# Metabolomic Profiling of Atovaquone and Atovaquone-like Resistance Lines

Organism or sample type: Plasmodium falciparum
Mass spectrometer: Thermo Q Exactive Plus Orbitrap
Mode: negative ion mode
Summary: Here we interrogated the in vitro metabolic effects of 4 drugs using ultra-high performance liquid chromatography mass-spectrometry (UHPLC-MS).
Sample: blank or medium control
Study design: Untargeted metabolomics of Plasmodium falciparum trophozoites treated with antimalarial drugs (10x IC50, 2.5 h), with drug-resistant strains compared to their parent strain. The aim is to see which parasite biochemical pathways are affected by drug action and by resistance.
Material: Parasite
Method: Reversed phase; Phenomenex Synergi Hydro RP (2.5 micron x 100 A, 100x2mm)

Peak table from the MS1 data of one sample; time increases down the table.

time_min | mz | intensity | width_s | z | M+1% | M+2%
1.30 | 180.844 | 6.9e4 | 8 | 3 | 57 | -
1.30 | 385.133 | 6.6e4 | 5 | - | - | -
1.30 | 182.091 | 5.5e4 | 5 | - | - | -
1.31 | 121.030 | 3.9e5 | 5 | - | - | -
1.31 | 207.068 | 3.0e5 | 13 | - | - | -
1.31 | 198.932 | 2.5e5 | 318 | - | - | -
1.31 | 89.023 | 2.4e5 | 2 | - | - | -
1.31 | 620.123 | 2.2e5 | 11 | - | - | -
1.31 | 228.080 | 2.2e5 | 12 | - | - | -
1.31 | 181.418 | 1.9e5 | 4 | - | - | -
1.31 | 181.003 | 1.5e5 | 3 | - | - | -
1.31 | 101.024 | 1.4e5 | 4 | - | - | -
1.31 | 181.141 | 1.1e5 | 5 | - | - | -
1.31 | 303.108 | 9.3e4 | 13 | - | - | -
1.31 | 383.157 | 8.9e4 | 7 | - | - | -
1.31 | 180.807 | 6.9e4 | 6 | - | - | -
1.31 | 181.395 | 6.1e4 | 5 | - | - | -
1.31 | 341.109 | 5.3e4 | 5 | - | - | -
1.32 | 180.725 | 3.3e5 | 3 | - | - | -
1.32 | 181.105 | 2.3e5 | 6 | - | - | -
1.32 | 181.420 | 2.2e5 | 4 | - | - | -
1.32 | 312.166 | 8.8e4 | 10 | - | - | -
1.32 | 521.140 | 6.8e4 | 12 | - | - | -
1.32 | 211.082 | 5.7e4 | 8 | - | - | -
1.32 | 523.187 | 5.5e4 | 6 | - | - | -
1.33 | 96.970 | 2.8e5 | 2 | - | - | -
1.33 | 387.109 | 8.4e4 | 4 | - | - | -
1.33 | 264.078 | 6.4e4 | 12 | - | - | -
1.33 | 461.025 | 5.6e4 | 9 | - | - | -
1.34 | 181.022 | 2.6e5 | 2 | - | - | -
1.34 | 180.843 | 8.9e4 | 7 | - | - | -
1.35 | 181.028 | 2.8e5 | 3 | - | - | -
1.35 | 275.054 | 6.5e4 | 12 | - | - | -
1.35 | 181.300 | 6.4e4 | 3 | - | - | -
1.36 | 339.061 | 3.4e5 | 16 | 1 | 13 | -
1.36 | 181.049 | 2.5e5 | 5 | - | - | -
1.37 | 181.116 | 2.9e5 | 4 | - | - | -
1.37 | 244.067 | 8.0e4 | 5 | - | - | -
1.37 | 181.032 | 5.9e4 | 9 | - | - | -
1.37 | 300.007 | 5.3e4 | 6 | - | - | -
1.38 | 181.030 | 1.2e5 | 11 | - | - | -
1.38 | 280.108 | 1.2e5 | 6 | - | - | -
1.40 | 373.152 | 7.1e4 | 5 | - | - | -
1.41 | 191.073 | 1.9e5 | 7 | 1 | 8 | -
1.41 | 297.013 | 1.5e5 | 17 | 1 | 14 | -
1.41 | 295.012 | 1.0e5 | 10 | - | - | -
1.41 | 180.725 | 9.3e4 | 4 | - | - | -
1.42 | 294.004 | 3.2e5 | 9 | 1 | 7 | -
1.42 | 190.077 | 5.4e4 | 6 | - | - | -
1.43 | 255.108 | 2.4e5 | 11 | 1 | 11 | -
1.44 | 89.024 | 1.4e5 | 11 | - | - | -
1.44 | 315.130 | 6.4e4 | 10 | - | - | -
1.45 | 165.077 | 2.0e5 | 9 | 1 | 9 | -
1.46 | 329.971 | 5.5e4 | 9 | - | - | -
1.51 | 171.043 | 2.0e5 | 7 | 1 | 8 | 34
1.51 | 135.066 | 9.1e4 | 7 | - | - | -
1.52 | 247.999 | 1.2e5 | 6 | - | - | -
1.53 | 267.108 | 6.0e4 | 6 | - | - | -
1.54 | 148.061 | 3.1e5 | 487 | - | - | -
1.54 | 261.038 | 1.5e5 | 6 | - | - | -
1.54 | 251.113 | 1.5e5 | 6 | 1 | 9 | -
1.54 | 275.994 | 1.4e5 | 6 | - | - | -
1.54 | 305.085 | 5.9e4 | 6 | - | - | -
1.54 | 189.057 | 5.4e4 | 11 | - | - | -
1.55 | 161.045 | 6.1e4 | 9 | - | - | -
1.60 | 193.072 | 8.1e4 | 8 | - | - | -
1.68 | 191.056 | 5.7e4 | 10 | - | - | -
1.70 | 190.108 | 5.9e4 | 10 | - | - | -
1.74 | 211.082 | 2.4e5 | 7 | 1 | 7 | -
1.75 | 201.054 | 2.3e5 | 7 | 1 | 6 | 31
1.75 | 278.009 | 1.8e5 | 7 | 1 | 7 | 7
1.75 | 263.054 | 7.2e4 | 7 | - | - | -
1.75 | 253.129 | 6.9e4 | 7 | - | - | -
1.81 | 266.161 | 1.5e5 | 9 | 1 | 13 | -
1.85 | 196.074 | 8.2e4 | 7 | - | - | -
1.88 | 177.077 | 8.2e4 | 6 | - | - | -
1.95 | 116.921 | 5.6e4 | 4 | - | - | -
1.95 | 179.014 | 5.4e4 | 92 | - | - | -
2.04 | 205.072 | 6.0e4 | 7 | - | - | -
2.10 | 116.921 | 7.1e4 | 9 | - | - | -
2.24 | 116.921 | 6.0e4 | 5 | - | - | -
2.33 | 116.921 | 6.1e4 | 3 | - | - | -
2.51 | 266.161 | 7.4e4 | 5 | - | - | -
2.69 | 254.116 | 8.4e4 | 5 | - | - | -
2.73 | 216.854 | 1.4e5 | 274 | - | - | -
2.80 | 203.104 | 1.3e5 | 8 | - | - | -
2.87 | 254.116 | 6.7e4 | 6 | - | - | -
3.02 | 225.017 | 4.0e5 | 8 | 1 | 7 | -
3.02 | 214.988 | 3.8e5 | 8 | 1 | 7 | 33
3.02 | 310.963 | 6.5e4 | 8 | - | - | -
3.06 | 116.921 | 5.6e4 | 9 | - | - | -
3.08 | 140.995 | 6.5e4 | 119 | - | - | -
3.08 | 160.937 | 5.4e4 | 313 | - | - | -
3.27 | 336.120 | 1.8e5 | 6 | 1 | 12 | -
3.30 | 116.921 | 5.9e4 | 8 | - | - | -
3.46 | 116.921 | 5.3e4 | 4 | - | - | -
3.51 | 189.009 | 8.2e4 | 8 | - | - | -
3.51 | 199.038 | 7.7e4 | 8 | - | - | -
3.51 | 191.006 | 5.6e4 | 8 | - | - | -
3.55 | 146.046 | 1.2e5 | 13 | - | - | -
3.58 | 336.120 | 8.1e4 | 8 | 1 | 12 | -
3.61 | 116.921 | 5.4e4 | 3 | - | - | -
3.75 | 280.935 | 6.3e4 | 166 | - | - | -
3.85 | 274.918 | 1.6e5 | 301 | - | - | -
3.89 | 203.973 | 1.8e5 | 309 | - | - | -
3.89 | 196.895 | 5.6e4 | 293 | - | - | -
3.90 | 220.996 | 8.7e4 | 172 | - | - | -
3.90 | 149.045 | 8.7e4 | 121 | - | - | -
4.13 | 156.945 | 9.2e4 | 332 | - | - | -
4.13 | 193.108 | 5.4e4 | 6 | - | - | -
4.13 | 174.934 | 5.3e4 | 246 | - | - | -
4.27 | 114.934 | 3.7e5 | 314 | - | - | -
4.27 | 201.957 | 2.0e5 | 330 | 1 | 5 | -
4.27 | 181.010 | 2.0e5 | 272 | - | - | -
4.27 | 116.921 | 7.0e4 | 4 | - | - | -
4.31 | 119.035 | 1.4e5 | 126 | - | - | -
4.31 | 101.061 | 9.1e4 | 347 | - | - | -
4.32 | 118.927 | 2.2e5 | 273 | - | - | -
4.33 | 118.933 | 6.8e4 | 303 | - | - | -
4.45 | 256.999 | 1.2e5 | 13 | - | - | -
4.45 | 323.029 | 7.4e4 | 15 | - | - | -
4.46 | 276.958 | 2.2e5 | 13 | 1 | 10 | -
4.46 | 319.053 | 1.0e5 | 9 | - | - | -
4.46 | 335.018 | 6.4e4 | 8 | - | - | -
4.46 | 295.030 | 6.2e4 | 15 | - | - | -
4.47 | 236.966 | 1.7e5 | 13 | - | - | -
4.47 | 92.047 | 1.7e5 | 11 | - | - | -
4.47 | 250.981 | 1.2e5 | 78 | - | - | -
4.47 | 136.044 | 8.3e4 | 10 | - | - | -
4.47 | 235.017 | 8.1e4 | 12 | - | - | -
4.47 | 252.981 | 6.9e4 | 13 | - | - | -
4.47 | 159.022 | 5.8e4 | 14 | - | - | -
4.48 | 241.026 | 4.1e5 | 14 | - | - | -
4.48 | 235.009 | 4.0e5 | 13 | 1 | 3 | -
4.48 | 136.037 | 3.2e5 | 11 | - | - | -
4.48 | 119.017 | 2.2e5 | 11 | - | - | -
4.48 | 317.012 | 1.7e5 | 14 | - | - | -
4.48 | 309.994 | 9.0e4 | 13 | - | - | -
4.48 | 119.030 | 8.9e4 | 11 | - | - | -
4.48 | 146.979 | 8.8e4 | 12 | - | - | -
4.48 | 194.999 | 8.0e4 | 11 | - | - | -
4.48 | 132.030 | 7.4e4 | 13 | - | - | -
4.48 | 205.028 | 7.3e4 | 15 | - | - | -
4.48 | 328.000 | 7.2e4 | 8 | - | - | -
4.59 | 116.921 | 5.5e4 | 5 | - | - | -
4.79 | 89.024 | 2.3e5 | 208 | - | - | -
4.82 | 254.116 | 3.3e5 | 15 | - | - | -
4.86 | 116.921 | 5.8e4 | 13 | - | - | -
5.01 | 174.947 | 9.2e4 | 297 | - | - | -
5.11 | 183.005 | 1.0e5 | 307 | - | - | -
5.12 | 140.995 | 7.3e4 | 123 | - | - | -
5.48 | 316.979 | 8.4e4 | 173 | - | - | -
5.49 | 300.009 | 6.2e4 | 103 | 1 | 20 | -
5.57 | 289.971 | 5.9e4 | 247 | - | - | -
5.57 | 260.976 | 5.3e4 | 120 | - | - | -
5.59 | 345.997 | 1.1e5 | 119 | - | - | -
5.59 | 374.992 | 8.7e4 | 99 | - | - | -
5.60 | 305.023 | 1.8e5 | 121 | - | - | -
5.60 | 381.009 | 1.4e5 | 92 | - | - | -
5.60 | 247.983 | 9.8e4 | 285 | - | - | -
5.67 | 129.092 | 1.4e5 | 341 | - | - | -
5.67 | 114.056 | 1.0e5 | 316 | - | - | -
5.69 | 116.921 | 5.6e4 | 10 | - | - | -
5.70 | 281.124 | 9.2e4 | 10 | 1 | 12 | -
5.70 | 299.960 | 6.9e4 | 117 | - | - | -
5.81 | 327.956 | 6.1e4 | 169 | - | - | -
5.82 | 331.981 | 8.8e4 | 160 | - | - | -
5.84 | 245.034 | 1.1e5 | 357 | - | - | -
5.88 | 285.945 | 7.7e4 | 133 | - | - | -
6.02 | 118.927 | 1.7e5 | 58 | - | - | -
6.02 | 140.995 | 7.4e4 | 47 | - | - | -
6.08 | 119.035 | 1.2e5 | 11 | - | - | -
6.23 | 179.056 | 1.3e5 | 25 | 1 | 6 | -
6.23 | 140.995 | 6.1e4 | 30 | - | - | -
6.28 | 230.980 | 6.5e4 | 81 | - | - | -
6.29 | 116.921 | 6.8e4 | 4 | - | - | -
6.35 | 233.979 | 6.5e4 | 67 | - | - | -
6.37 | 119.035 | 1.3e5 | 6 | 1 | 5 | -
6.37 | 268.942 | 1.0e5 | 105 | - | - | -
6.38 | 152.064 | 1.1e5 | 95 | - | - | -
6.39 | 116.921 | 6.3e4 | 5 | - | - | -
6.41 | 281.124 | 6.8e4 | 12 | - | - | -
6.43 | 119.035 | 1.5e5 | 4 | - | - | -
6.43 | 314.979 | 1.1e5 | 93 | 1 | 10 | -
6.43 | 116.921 | 6.5e4 | 4 | - | - | -
6.49 | 116.921 | 6.9e4 | 4 | - | - | -
6.58 | 119.035 | 1.5e5 | 7 | - | - | -
6.59 | 236.106 | 1.2e5 | 6 | 1 | 10 | -
6.59 | 157.012 | 6.4e4 | 31 | - | - | -
6.60 | 116.921 | 8.4e4 | 10 | - | - | -
6.94 | 159.939 | 2.6e5 | 352 | - | - | -
6.94 | 285.255 | 1.3e5 | 15 | - | - | -
6.98 | 264.160 | 1.9e5 | 15 | 1 | 17 | -
6.98 | 324.182 | 6.7e4 | 11 | 1 | 15 | -
7.01 | 292.992 | 6.6e4 | 66 | - | - | -
7.02 | 274.202 | 9.9e4 | 57 | - | - | -
7.08 | 240.122 | 5.9e4 | 41 | - | - | -
7.10 | 161.936 | 7.9e4 | 44 | - | - | -
7.11 | 233.964 | 1.6e5 | 64 | - | - | -
7.11 | 188.129 | 1.5e5 | 28 | 1 | 10 | -
